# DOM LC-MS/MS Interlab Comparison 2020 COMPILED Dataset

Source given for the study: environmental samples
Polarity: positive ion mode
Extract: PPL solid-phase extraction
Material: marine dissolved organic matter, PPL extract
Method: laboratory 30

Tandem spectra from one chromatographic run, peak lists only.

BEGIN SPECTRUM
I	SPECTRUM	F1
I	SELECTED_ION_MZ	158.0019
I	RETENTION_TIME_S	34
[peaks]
[106.9914, 100]
[125.0019, 82]
[78.9966, 17]
[97.0071, 15]
[63.0020, 4]
[158.0021, 4]
END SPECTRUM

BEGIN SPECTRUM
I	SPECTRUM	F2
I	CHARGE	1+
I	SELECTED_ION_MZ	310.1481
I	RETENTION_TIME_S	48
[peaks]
[310.1501, 100]
[292.1371, 41]
[130.0856, 32]
[74.0596, 15]
[158.0804, 14]
[148.0961, 9]
[116.0703, 9]
[218.1009, 8]
[286.9301, 8]
[274.1268, 8]
END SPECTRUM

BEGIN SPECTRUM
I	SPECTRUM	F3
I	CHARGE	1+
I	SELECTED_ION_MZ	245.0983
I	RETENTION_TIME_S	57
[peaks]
[72.0804, 100]
[245.0971, 51]
END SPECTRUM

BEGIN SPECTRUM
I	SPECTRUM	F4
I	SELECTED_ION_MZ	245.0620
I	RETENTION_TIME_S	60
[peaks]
[72.0804, 100]
[245.0613, 13]
END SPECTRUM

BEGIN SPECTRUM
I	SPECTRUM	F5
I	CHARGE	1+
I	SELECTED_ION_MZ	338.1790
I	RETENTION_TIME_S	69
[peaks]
[160.0960, 100]
[306.1531, 49]
[320.1694, 41]
[118.0856, 41]
[144.1011, 37]
[74.0596, 34]
[58.0651, 33]
[174.1117, 29]
[88.0751, 28]
[98.0596, 25]
END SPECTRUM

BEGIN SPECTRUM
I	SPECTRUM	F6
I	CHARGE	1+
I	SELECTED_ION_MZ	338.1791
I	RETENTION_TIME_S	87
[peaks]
[338.1827, 100]
[160.0960, 82]
[320.1694, 37]
[144.1012, 30]
[306.1530, 26]
[58.0651, 26]
[118.0855, 20]
[74.0596, 19]
[88.0752, 13]
[130.0856, 13]
END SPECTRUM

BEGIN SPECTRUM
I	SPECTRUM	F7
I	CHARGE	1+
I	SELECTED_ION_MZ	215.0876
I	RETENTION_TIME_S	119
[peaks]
[215.0877, 100]
[198.1111, 9]
[170.0958, 8]
[151.0746, 6]
[123.0796, 5]
[95.0486, 5]
[72.0805, 5]
[111.0435, 5]
[137.0592, 4]
[155.0695, 4]
END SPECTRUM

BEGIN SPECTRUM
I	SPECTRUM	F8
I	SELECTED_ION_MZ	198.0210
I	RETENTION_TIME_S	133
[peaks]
[166.0854, 100]
[198.0209, 65]
[151.0620, 12]
[180.0105, 4]
[123.0672, 3]
[120.0437, 3]
END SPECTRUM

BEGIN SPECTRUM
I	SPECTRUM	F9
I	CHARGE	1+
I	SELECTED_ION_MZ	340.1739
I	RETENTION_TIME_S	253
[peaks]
[340.1696, 100]
[280.1534, 54]
[202.1214, 29]
[262.1422, 25]
[166.0852, 20]
[294.1682, 16]
[208.1178, 14]
[322.1631, 13]
[88.0388, 13]
[308.1114, 10]
END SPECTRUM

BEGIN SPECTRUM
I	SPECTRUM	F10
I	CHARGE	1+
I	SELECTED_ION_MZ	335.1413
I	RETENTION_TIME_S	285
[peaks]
[335.1443, 100]
[303.1310, 11]
[173.1314, 11]
[299.1653, 9]
[317.1382, 9]
[107.0849, 9]
[93.0694, 8]
[143.0155, 7]
[81.0694, 7]
[163.0742, 7]
END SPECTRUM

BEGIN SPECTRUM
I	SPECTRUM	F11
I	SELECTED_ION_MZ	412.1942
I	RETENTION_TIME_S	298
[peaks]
[377.1576, 100]
[395.1729, 79]
[359.1475, 48]
[377.1194, 48]
[331.1522, 45]
[395.1297, 39]
[349.1629, 33]
[345.1322, 33]
[317.1374, 31]
[380.1275, 29]
END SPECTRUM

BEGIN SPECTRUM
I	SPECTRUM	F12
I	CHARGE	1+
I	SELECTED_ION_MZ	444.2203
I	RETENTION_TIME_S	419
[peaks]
[377.1587, 100]
[317.1367, 85]
[395.1726, 81]
[409.1857, 77]
[349.1627, 76]
[335.1467, 68]
[331.1517, 58]
[275.1255, 55]
[335.1099, 52]
[299.1257, 51]
END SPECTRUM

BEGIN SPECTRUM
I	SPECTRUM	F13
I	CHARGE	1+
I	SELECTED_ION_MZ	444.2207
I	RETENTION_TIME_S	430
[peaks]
[72.0515, 100]
[395.1742, 96]
[317.1367, 85]
[377.1574, 82]
[349.1629, 80]
[335.1468, 69]
[395.1209, 67]
[363.1416, 59]
[444.2164, 57]
[331.1524, 56]
END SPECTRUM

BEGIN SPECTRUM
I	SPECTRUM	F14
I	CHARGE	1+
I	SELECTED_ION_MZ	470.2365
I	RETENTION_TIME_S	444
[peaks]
[435.2013, 100]
[403.1737, 85]
[421.1369, 83]
[375.1800, 78]
[343.1520, 65]
[421.1938, 61]
[393.1472, 60]
[470.2295, 56]
[329.1365, 50]
[301.1416, 48]
END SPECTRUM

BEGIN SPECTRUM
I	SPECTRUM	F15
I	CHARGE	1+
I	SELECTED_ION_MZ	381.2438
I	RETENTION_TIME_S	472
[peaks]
[381.2436, 100]
[93.0694, 14]
[81.0694, 13]
[121.1006, 11]
[177.1264, 10]
[95.0850, 9]
[107.0851, 9]
[105.0693, 8]
[133.1003, 8]
[121.0642, 7]
END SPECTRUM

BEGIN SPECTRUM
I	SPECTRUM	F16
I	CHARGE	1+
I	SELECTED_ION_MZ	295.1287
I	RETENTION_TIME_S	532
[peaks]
[295.1293, 100]
[277.1781, 64]
[263.1634, 52]
[95.0850, 52]
[245.1522, 41]
[81.0694, 38]
[263.1266, 36]
[235.1679, 35]
[147.1163, 34]
[203.1062, 34]
END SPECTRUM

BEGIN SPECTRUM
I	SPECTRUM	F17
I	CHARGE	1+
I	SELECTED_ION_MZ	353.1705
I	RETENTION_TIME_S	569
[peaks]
[353.1683, 100]
[95.0850, 46]
[121.1005, 39]
[81.0695, 37]
[303.1938, 33]
[107.0849, 33]
[109.1005, 32]
[137.0953, 29]
[123.0797, 28]
[289.1785, 26]
END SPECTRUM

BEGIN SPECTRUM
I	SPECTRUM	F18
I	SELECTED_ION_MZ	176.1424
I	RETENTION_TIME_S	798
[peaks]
[176.1420, 100]
[107.9661, 10]
[90.9760, 2]
END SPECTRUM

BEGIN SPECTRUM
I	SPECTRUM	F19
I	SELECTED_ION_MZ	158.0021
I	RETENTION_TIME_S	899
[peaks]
[125.0019, 100]
[106.9914, 37]
[97.0071, 22]
[128.9501, 11]
[146.9605, 10]
[55.9344, 10]
[78.9966, 7]
[153.9551, 6]
[135.9447, 5]
[111.9677, 4]
END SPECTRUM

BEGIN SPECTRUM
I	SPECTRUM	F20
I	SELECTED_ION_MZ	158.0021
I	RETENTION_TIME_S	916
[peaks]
[125.0018, 100]
[106.9913, 37]
[97.0071, 22]
[128.9500, 12]
[146.9605, 11]
[55.9344, 10]
[78.9966, 7]
[135.9447, 6]
[153.9550, 5]
[111.9677, 4]
END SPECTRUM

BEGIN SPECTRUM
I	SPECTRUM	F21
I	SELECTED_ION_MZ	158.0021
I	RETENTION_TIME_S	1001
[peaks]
[125.0019, 100]
[106.9914, 41]
[97.0071, 21]
[128.9500, 10]
[55.9344, 8]
[146.9605, 8]
[78.9966, 8]
[135.9447, 5]
[153.9550, 4]
[111.9677, 3]
END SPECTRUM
